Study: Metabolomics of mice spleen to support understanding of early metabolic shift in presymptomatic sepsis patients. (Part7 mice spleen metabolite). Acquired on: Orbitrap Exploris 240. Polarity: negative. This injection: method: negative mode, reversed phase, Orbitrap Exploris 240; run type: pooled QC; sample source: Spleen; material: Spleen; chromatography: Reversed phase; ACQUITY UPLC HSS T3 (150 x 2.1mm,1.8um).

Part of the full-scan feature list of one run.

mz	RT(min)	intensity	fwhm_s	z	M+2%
168.836	1.04	1.7e5	3	-	-
172.830	1.04	1.6e5	3	-	-
178.865	1.04	7.6e4	4	-	-
625.187	1.05	3.3e5	3	-	-
579.163	1.05	5.7e4	3	-	-
226.966	1.06	1.9e5	3	-	-
282.157	1.06	7.5e4	3	-	-
178.880	1.07	3.3e5	2	-	-
229.060	1.08	5.2e5	3	-	-
248.918	1.08	2.2e5	2	-	-
327.010	1.08	1.6e5	3	-	-
384.851	1.08	1.3e5	2	-	-
121.913	1.08	1.2e5	2	-	-
258.916	1.08	8.6e4	3	-	-
123.911	1.08	6.2e4	2	-	-
157.872	1.09	5.0e5	2	-	-
232.902	1.09	4.3e5	3	-	-
342.984	1.09	2.8e5	3	-	-
176.936	1.09	2.7e5	3	-	-
216.928	1.09	2.0e5	3	-	-
194.947	1.09	1.8e5	5	-	-
198.918	1.09	1.7e5	3	-	-
202.120	1.10	4.3e5	3	-	-
258.038	1.10	3.4e5	4	-	-
154.928	1.10	3.3e5	3	-	-
273.038	1.10	1.4e5	3	-	-
394.955	1.10	8.7e4	3	-	-
356.999	1.10	7.9e4	3	-	-
229.012	1.12	3.4e5	4	-	-
289.033	1.12	3.2e5	3	-	-
138.860	1.12	1.1e5	5	-	-
136.910	1.12	9.8e4	3	-	-
168.991	1.12	7.7e4	5	-	-
136.863	1.13	5.4e5	5	-	-
161.850	1.13	4.9e5	3	-	-
384.037	1.13	4.1e5	3	-	-
163.847	1.13	4.0e5	3	-	-
209.834	1.13	3.8e5	3	-	-
179.056	1.13	3.5e5	3	-	-
125.873	1.13	3.4e5	3	-	-
